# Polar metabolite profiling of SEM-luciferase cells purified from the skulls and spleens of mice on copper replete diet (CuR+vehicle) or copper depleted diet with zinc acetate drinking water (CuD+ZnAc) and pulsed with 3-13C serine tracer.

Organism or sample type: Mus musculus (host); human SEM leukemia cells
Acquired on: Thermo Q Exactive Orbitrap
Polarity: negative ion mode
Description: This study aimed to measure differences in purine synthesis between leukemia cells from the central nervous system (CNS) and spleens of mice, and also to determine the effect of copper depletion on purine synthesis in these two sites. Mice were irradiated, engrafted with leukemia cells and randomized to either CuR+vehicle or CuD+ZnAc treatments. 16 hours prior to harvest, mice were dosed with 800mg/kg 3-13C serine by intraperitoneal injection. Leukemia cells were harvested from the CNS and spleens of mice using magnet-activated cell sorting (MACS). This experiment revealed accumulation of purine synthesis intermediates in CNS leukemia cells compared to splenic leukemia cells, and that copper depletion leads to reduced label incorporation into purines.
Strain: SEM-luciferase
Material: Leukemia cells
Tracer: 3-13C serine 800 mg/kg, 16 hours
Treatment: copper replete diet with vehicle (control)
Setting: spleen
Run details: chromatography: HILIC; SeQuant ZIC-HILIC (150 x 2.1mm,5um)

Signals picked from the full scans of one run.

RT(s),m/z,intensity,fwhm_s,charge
816,159.528,1.8e6,14,2
816,216.052,1.7e6,13,1
816,172.062,4.8e5,12,-
816,331.032,3.6e5,42,-
816,418.031,3.1e5,13,-
816,342.033,2.6e5,13,-
816,533.079,1.9e5,13,-
816,177.020,1.3e5,7,-
816,685.100,1.3e5,8,-
816,231.015,1.1e5,22,-
816,239.020,1.0e5,19,-
816,150.056,8.3e4,7,-
816,198.041,8.2e4,6,-
816,385.064,8.2e4,5,-
816,246.024,8.2e4,16,-
817,342.045,1.5e6,14,1
817,275.041,1.0e6,15,1
817,227.020,3.7e5,15,-
817,128.527,2.9e5,12,-
817,197.010,2.8e5,18,-
817,284.042,2.6e5,13,-
817,245.031,2.2e5,19,-
817,440.012,1.7e5,14,-
817,502.015,1.5e5,8,-
817,137.533,1.2e5,12,-
817,436.083,1.1e5,38,-
817,356.977,1.1e5,16,-
817,449.058,8.6e4,14,-
817,155.072,8.4e4,9,-
817,641.134,7.5e4,5,-
818,663.117,1.8e5,9,-
818,154.051,1.2e5,63,-
818,412.957,9.8e4,8,-
818,170.046,8.4e4,39,-
818,222.041,8.3e4,56,-
819,364.027,3.4e5,15,-
819,273.062,1.4e5,18,-
819,364.015,1.3e5,14,-
819,166.999,1.1e5,88,-
819,231.051,1.0e5,73,-
819,183.030,9.8e4,36,-
819,91.040,9.5e4,48,-
819,278.999,8.6e4,39,-
819,110.036,8.5e4,102,-
819,219.176,8.1e4,16,-
820,435.079,5.3e5,53,-
820,175.018,1.9e5,14,-
820,203.057,1.8e5,128,-
820,196.026,1.1e5,69,-
820,287.041,9.3e4,36,-
820,164.989,9.1e4,36,-
820,199.062,9.1e4,54,-
820,229.987,7.5e4,18,-
821,175.033,1.7e5,13,-
821,154.003,1.4e5,12,-
821,223.025,8.6e4,18,-
821,182.046,8.6e4,11,-
823,341.197,8.3e4,13,-
823,109.030,7.8e4,38,-
824,81.046,9.7e4,112,-
825,125.900,2.2e5,28,-
825,94.984,7.8e4,9,-
825,139.976,7.5e4,13,-
826,210.041,7.5e4,13,-
828,175.033,1.8e5,7,-
828,154.003,1.2e5,21,-
828,97.041,7.4e4,20,-
830,273.026,3.3e5,30,-
830,175.019,1.4e5,8,-
830,153.992,1.1e5,7,-
830,160.026,8.0e4,66,-
830,216.981,7.4e4,12,-
831,145.098,8.3e5,21,-
831,288.950,2.1e5,79,-
831,94.983,1.1e5,8,-
831,183.000,7.4e4,12,-
832,96.960,1.3e6,11,-
832,153.113,2.7e5,23,-
832,203.093,7.4e4,20,-
833,94.984,7.7e4,14,-
834,125.900,2.2e5,15,-
834,271.010,1.7e5,19,-
834,175.017,1.6e5,21,-
834,332.035,7.5e4,15,-
835,319.014,1.8e5,32,-
837,259.010,2.3e5,18,-
837,382.966,1.7e5,29,-
837,171.988,1.1e5,76,-
837,563.950,1.1e5,28,-
837,301.021,9.7e4,31,-
837,317.016,8.6e4,29,-
838,531.977,2.4e5,19,-
839,333.047,3.9e5,26,-
839,154.051,9.7e4,108,-
839,238.021,8.3e4,94,-
839,219.176,8.1e4,69,-
840,127.004,1.7e6,88,-
840,115.004,1.1e6,66,-
840,285.026,3.2e5,15,-
840,396.997,1.8e5,19,-
841,111.009,1.9e6,12,-
843,562.973,1.7e5,23,-
843,122.033,8.1e4,12,-
843,156.996,8.1e4,28,-
843,335.009,8.0e4,18,-
843,124.004,8.0e4,33,-
843,116.020,7.6e4,13,-
846,154.004,1.2e5,28,-
846,349.043,1.1e5,18,-
846,227.093,8.5e4,92,-
847,281.151,8.8e4,79,-
847,220.147,8.0e4,22,-
847,444.929,7.7e4,18,-
848,153.990,1.2e5,26,-
848,140.983,8.5e4,27,-
850,341.110,8.3e4,32,-
850,336.021,7.5e4,25,-
851,442.933,4.9e5,23,1
851,153.993,1.9e5,8,-
851,541.069,1.3e5,18,-
852,111.009,1.7e6,12,-
852,112.988,6.7e5,26,-
852,177.020,8.6e4,27,-
853,125.900,2.0e5,18,-
853,175.017,1.6e5,23,-
853,229.072,7.8e4,11,-
854,197.959,9.4e4,76,-
855,214.000,3.0e6,185,-
855,431.048,1.6e5,22,-
855,175.033,1.4e5,18,-
857,505.980,1.2e5,14,-
858,174.108,1.8e5,22,-
858,186.114,7.6e4,49,-
859,155.000,8.5e5,19,-
860,205.095,1.3e5,18,-
860,192.031,8.0e4,36,-
861,112.988,6.0e5,7,-
861,106.041,3.6e5,7,-
861,215.003,2.5e5,79,-
861,126.056,9.9e4,89,-
861,97.041,9.4e4,132,-
861,199.025,7.5e4,12,-
863,80.965,1.3e6,109,-
863,131.083,5.0e5,23,-
863,91.030,1.2e5,36,-
863,178.015,8.6e4,43,-
864,173.105,2.6e6,22,-
864,138.094,3.1e5,21,-
864,195.087,2.2e5,19,-
865,183.113,2.0e6,21,-
865,197.978,2.6e5,61,-
865,546.977,2.1e5,23,-
865,175.017,1.5e5,25,-
865,182.110,1.0e5,20,-
865,118.023,8.5e4,65,-
866,125.900,2.3e5,20,-
866,153.991,1.4e5,45,-
866,334.999,1.0e5,110,-
866,290.946,8.8e4,55,-
866,246.024,8.1e4,68,-
866,124.988,8.1e4,16,-
866,193.036,7.7e4,33,-
866,184.025,7.4e4,58,-
867,194.906,2.0e6,152,-
867,274.951,1.5e5,46,-
867,193.015,8.1e4,46,-
868,116.929,1.5e6,115,-
868,254.982,9.0e5,18,-
868,154.004,1.3e5,34,-
868,196.904,1.1e5,135,-
868,350.862,8.8e4,49,-
868,215.057,8.1e4,40,-
870,134.895,3.8e5,71,-
870,277.057,2.3e5,15,-
870,272.985,1.8e5,16,-
870,238.977,1.1e5,136,-
871,259.046,2.2e5,20,-
871,336.021,9.8e4,13,-
872,117.929,1.9e5,67,-
872,192.912,1.4e5,33,-
872,155.072,7.8e4,26,-
873,112.937,1.1e5,13,-
874,260.993,7.5e4,24,-
875,94.984,7.9e4,14,-
877,272.884,5.1e5,142,-
877,325.912,1.5e5,14,-
877,175.033,1.3e5,11,-
877,94.984,8.5e4,11,-
877,217.072,7.5e4,18,-
878,229.977,1.4e6,31,1
879,155.035,7.9e4,120,-
882,138.020,1.0e6,16,-
882,185.987,5.3e5,39,-
882,357.468,1.6e5,26,-
882,163.062,8.3e4,24,-
884,112.988,5.0e5,9,-
884,197.979,2.5e5,47,-
884,197.979,2.3e5,21,-
884,125.900,1.9e5,19,-
884,175.017,1.4e5,9,-
